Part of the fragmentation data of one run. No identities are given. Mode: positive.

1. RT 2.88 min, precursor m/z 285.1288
{"mass_to_charge": [85.1043, 95.0462, 125.0975, 126.1041, 139.1128, 149.1020, 155.0779, 165.1625, 168.1470, 181.0505, 185.1484, 209.1071, 211.0901, 223.1402, 249.1315, 265.2413, 268.1524, 277.1046, 283.1718, 283.2120, 283.2628, 285.1297], "y": [106, 60, 86, 78, 70, 70, 61, 73, 61, 59, 97, 59, 75, 67, 89, 115, 73, 62, 96, 167, 60, 999]}

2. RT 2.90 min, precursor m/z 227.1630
{"mass_to_charge": [95.0878, 99.0409, 109.0807, 109.1023, 123.0843, 125.0956, 127.1072, 149.0600, 149.1346, 151.1068, 153.0841, 154.0779, 167.1528, 169.1183, 170.1311, 181.1250, 191.1059, 191.1453, 209.0534, 209.1506, 210.1538, 211.0668], "y": [440, 175, 274, 345, 108, 122, 500, 128, 133, 274, 122, 113, 141, 199, 122, 172, 110, 345, 113, 999, 243, 153]}

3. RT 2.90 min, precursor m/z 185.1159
{"mass_to_charge": [93.0654, 124.0718, 127.0958, 139.0984, 139.1150, 166.0110], "y": [707, 892, 814, 692, 753, 999]}

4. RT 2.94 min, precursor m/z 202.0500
{"mass_to_charge": [141.0927, 155.1039, 159.9631, 179.8984, 183.1126, 185.0858, 185.1172, 186.0928, 187.0850], "y": [999, 682, 388, 212, 599, 129, 576, 893, 552]}

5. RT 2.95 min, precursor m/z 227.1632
{"mass_to_charge": [99.0420, 105.0350, 109.1039, 110.1070, 119.0842, 123.0812, 127.0065, 127.0509, 127.0707, 127.1108, 135.0848, 137.0555, 151.1084, 169.0884, 169.1237, 171.0232, 191.1068, 191.1417, 209.1469, 210.1534, 211.0918, 216.0290], "y": [113, 142, 479, 182, 82, 200, 123, 87, 87, 895, 84, 110, 182, 119, 125, 103, 98, 145, 999, 130, 82, 87]}

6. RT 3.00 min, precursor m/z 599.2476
{"mass_to_charge": [105.0363, 144.9637, 243.1629, 245.1168, 253.1429, 267.1508, 281.1376, 282.1243, 285.1297, 286.1306, 292.0411, 301.0954, 337.1075, 338.1023, 339.1928, 342.9995, 351.1774, 365.0495, 376.0976, 389.0786, 497.1514, 533.0905], "y": [66, 47, 48, 49, 52, 92, 58, 55, 999, 135, 48, 55, 934, 196, 66, 50, 63, 53, 59, 64, 66, 50]}

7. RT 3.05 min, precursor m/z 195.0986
{"mass_to_charge": [149.0478, 168.0425, 171.9919, 177.0630, 177.0855, 177.1290, 179.0633, 179.1050, 195.1018], "y": [82, 91, 148, 48, 96, 80, 84, 121, 999]}

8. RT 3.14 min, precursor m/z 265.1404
{"mass_to_charge": [95.0914, 107.0444, 111.0814, 143.0437, 157.0582, 165.1276, 167.1029, 173.0619, 176.9922, 190.0695, 190.9790, 203.0694, 205.0612, 205.0882, 212.9782, 217.0610, 217.0938, 242.1232, 249.1103, 249.1528, 250.1729, 265.1432], "y": [60, 68, 60, 62, 149, 78, 102, 132, 64, 63, 59, 97, 94, 234, 63, 60, 100, 65, 234, 82, 87, 999]}

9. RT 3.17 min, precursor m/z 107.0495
{"mass_to_charge": [106.0677, 107.0499, 107.4866], "y": [137, 999, 42]}

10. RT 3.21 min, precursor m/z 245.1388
{"mass_to_charge": [100.0763, 107.0551, 151.1182, 154.1239, 159.0482, 163.1145, 166.1288, 181.1093, 182.1013, 183.1360, 189.0728, 193.1257, 198.1579, 198.1847, 199.1835, 203.0258, 209.0657, 209.1101, 211.0969, 227.0656, 227.0973, 227.1276], "y": [496, 380, 441, 558, 317, 805, 511, 604, 325, 891, 387, 364, 735, 991, 999, 380, 472, 953, 387, 364, 464, 883]}

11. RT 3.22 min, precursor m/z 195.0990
{"mass_to_charge": [149.0874, 163.0351, 164.1054, 195.0969], "y": [282, 146, 130, 999]}

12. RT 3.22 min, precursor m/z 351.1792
{"mass_to_charge": [93.0594, 107.0511, 149.0620, 189.1163, 198.0804, 215.1443, 245.0489, 249.1135, 250.1537, 258.0941, 279.1248, 281.1516, 304.1191, 313.1829, 315.1939, 327.1625, 327.2163, 331.2401, 333.1750, 349.1554, 349.1989, 351.1763], "y": [75, 56, 132, 78, 56, 57, 64, 68, 55, 53, 81, 70, 61, 94, 71, 60, 81, 56, 89, 150, 115, 999]}

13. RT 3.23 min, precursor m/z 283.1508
{"mass_to_charge": [95.0623, 113.0736, 119.0555, 123.0453, 125.1289, 133.0632, 161.1013, 169.0503, 175.1567, 177.1626, 179.1058, 181.0505, 187.0898, 193.1460, 222.0627, 247.1719, 265.1731, 265.2513, 266.2597, 267.1581, 281.1775, 283.1523], "y": [97, 131, 117, 99, 104, 99, 100, 118, 117, 111, 113, 109, 99, 102, 102, 176, 136, 273, 194, 133, 226, 999]}

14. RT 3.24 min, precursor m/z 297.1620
{"mass_to_charge": [86.0928, 89.0601, 105.0725, 107.0882, 123.1186, 125.0913, 133.0624, 135.0729, 151.1162, 159.0863, 167.0663, 177.0938, 200.0848, 215.0284, 221.2225, 241.0371, 249.0709, 257.2331, 279.2230, 280.2418, 295.1723, 297.1604], "y": [211, 290, 244, 197, 226, 254, 333, 179, 226, 197, 186, 233, 211, 394, 186, 186, 244, 337, 405, 301, 473, 999]}

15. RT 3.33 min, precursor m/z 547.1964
{"mass_to_charge": [181.0517, 233.0244, 233.0728, 234.0789, 337.1028, 338.1042, 339.0891], "y": [26, 22, 104, 50, 999, 188, 27]}

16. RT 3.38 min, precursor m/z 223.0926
{"mass_to_charge": [114.9632, 117.1592, 123.0064, 124.0155, 162.1355, 167.1127, 177.9814, 187.0726, 223.0927], "y": [94, 100, 74, 120, 68, 96, 102, 74, 999]}

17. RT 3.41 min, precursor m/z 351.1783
{"mass_to_charge": [115.0731, 133.1065, 139.0735, 167.0618, 183.0154, 186.1144, 195.1024, 196.1597, 206.1853, 221.1177, 235.0921, 236.0894, 271.0241, 277.1079, 284.0726, 293.1361, 317.2016, 333.1988, 333.3050, 334.1732, 349.1729, 351.1832], "y": [40, 44, 40, 46, 43, 44, 52, 50, 46, 42, 227, 71, 61, 67, 42, 131, 52, 45, 48, 59, 197, 999]}

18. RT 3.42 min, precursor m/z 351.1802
{"mass_to_charge": [97.0624, 126.0991, 137.0257, 165.0544, 181.0842, 235.0972, 237.1789, 251.1185, 277.1099, 277.2223, 293.1449, 294.1282, 295.1940, 307.1451, 311.0263, 313.2348, 317.1450, 317.2045, 332.2119, 333.2224, 349.1809, 349.2156], "y": [287, 420, 324, 329, 361, 999, 292, 292, 324, 414, 345, 303, 531, 345, 287, 282, 404, 292, 521, 308, 627, 383]}

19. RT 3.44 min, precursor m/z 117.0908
{"mass_to_charge": [75.0407, 89.0580, 117.0888], "y": [190, 122, 999]}

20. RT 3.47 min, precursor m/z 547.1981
{"mass_to_charge": [189.1242, 193.1652, 233.0796, 234.0829, 240.1597, 315.1392, 321.1595, 323.1438, 329.1976, 334.2265, 337.0148, 337.1006, 338.1055, 338.8155, 339.3048, 399.1631, 414.1248, 512.2736, 544.2546, 545.1557, 545.1992, 545.3687], "y": [26, 24, 228, 63, 24, 23, 40, 23, 24, 23, 58, 999, 191, 21, 21, 24, 25, 22, 23, 22, 37, 28]}

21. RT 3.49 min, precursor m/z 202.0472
{"mass_to_charge": [87.0273, 93.0678, 95.0860, 97.1050, 121.1086, 139.1106, 152.8943, 157.1047, 157.1308, 183.1053, 185.1190, 197.0288, 202.0436], "y": [127, 200, 161, 112, 163, 136, 44, 132, 151, 129, 409, 151, 999]}

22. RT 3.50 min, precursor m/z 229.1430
{"mass_to_charge": [97.9931, 101.0585, 125.0977, 126.0071, 127.0854, 149.0633, 170.1511, 189.1067, 195.0919, 211.0816, 211.0998, 212.0901, 212.1386, 212.1653, 216.2561, 224.9905], "y": [300, 431, 812, 144, 649, 262, 112, 612, 212, 999, 774, 212, 456, 624, 75, 293]}

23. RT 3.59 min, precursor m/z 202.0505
{"mass_to_charge": [95.0795, 113.0994, 123.0481, 142.1573, 156.1022, 173.0503, 184.1387, 202.0481], "y": [29, 162, 141, 48, 112, 149, 162, 999]}

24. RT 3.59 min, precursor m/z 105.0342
{"mass_to_charge": [105.0345, 105.0663], "y": [999, 733]}

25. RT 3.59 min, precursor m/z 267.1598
{"mass_to_charge": [95.0517, 99.0333, 117.0731, 122.0710, 123.0243, 155.1045, 160.9961, 167.1370, 182.0097, 185.1005, 223.2000, 224.0966, 227.1978, 231.0927, 244.9999, 249.0936, 249.1410, 251.1291, 267.1638], "y": [129, 104, 32, 89, 80, 91, 78, 127, 61, 101, 99, 84, 93, 95, 69, 67, 69, 82, 999]}

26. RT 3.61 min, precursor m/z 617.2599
{"mass_to_charge": [86.0780, 97.0247, 111.0870, 153.1330, 168.0594, 185.1353, 223.1038, 229.0388, 248.0235, 265.1364, 271.1199, 303.1172, 305.1378, 307.1482, 311.1698, 337.0974, 351.1353, 365.1193, 365.1499, 614.2462, 615.2484, 617.2585], "y": [96, 70, 82, 69, 74, 87, 81, 66, 69, 172, 80, 76, 108, 106, 65, 184, 101, 76, 88, 91, 104, 999]}

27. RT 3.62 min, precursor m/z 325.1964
{"mass_to_charge": [98.1057, 107.0893, 115.0278, 124.0720, 151.1334, 171.1205, 178.0500, 180.1064, 217.1293, 259.0032, 261.1712, 265.2555, 275.1328, 282.2040, 289.0990, 291.1867, 305.1203, 307.1673, 309.2122, 323.1312, 323.1810, 325.2003], "y": [174, 182, 144, 185, 152, 176, 185, 195, 209, 174, 187, 147, 147, 282, 171, 147, 147, 152, 149, 174, 334, 999]}

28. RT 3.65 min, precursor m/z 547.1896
{"mass_to_charge": [139.0956, 153.0628, 156.0707, 181.0481, 183.1358, 233.0780, 234.0814, 235.0704, 266.1706, 320.1165, 335.2174, 337.1040, 338.0811, 338.1139, 372.2206, 451.2527, 508.3007, 545.0928], "y": [25, 28, 22, 27, 20, 169, 36, 24, 21, 27, 21, 999, 82, 230, 24, 34, 24, 30]}

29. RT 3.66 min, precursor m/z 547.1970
{"mass_to_charge": [115.9543, 163.0165, 189.0609, 193.0472, 227.1259, 233.0348, 233.0809, 240.0883, 249.1106, 258.9626, 279.0957, 283.1382, 296.1521, 320.1457, 321.1147, 333.1843, 336.9123, 337.1028, 338.0119, 338.1013, 417.2161, 545.2724], "y": [36, 32, 31, 29, 37, 29, 219, 49, 53, 31, 30, 38, 31, 42, 32, 36, 31, 999, 46, 198, 30, 41]}

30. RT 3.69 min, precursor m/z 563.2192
{"mass_to_charge": [175.0778, 249.0414, 249.1108, 250.1119, 275.1038, 279.1336, 283.1469, 293.0999, 293.1549, 321.1323, 334.0495, 335.0728, 335.1821, 337.0994, 338.1071, 338.9491, 339.0805, 339.1118, 365.1420, 401.1935, 459.2141, 471.2596], "y": [33, 34, 241, 36, 28, 28, 28, 25, 28, 30, 36, 29, 56, 999, 219, 25, 25, 27, 43, 45, 28, 25]}

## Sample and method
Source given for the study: environmental samples
Mass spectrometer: maXis
Run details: setting: semi-arid steppe facility; treatment: cadaver decomposition; method: reverse phase C18, positive ESI, maXis II; material: soil swab near human cadaver
Study: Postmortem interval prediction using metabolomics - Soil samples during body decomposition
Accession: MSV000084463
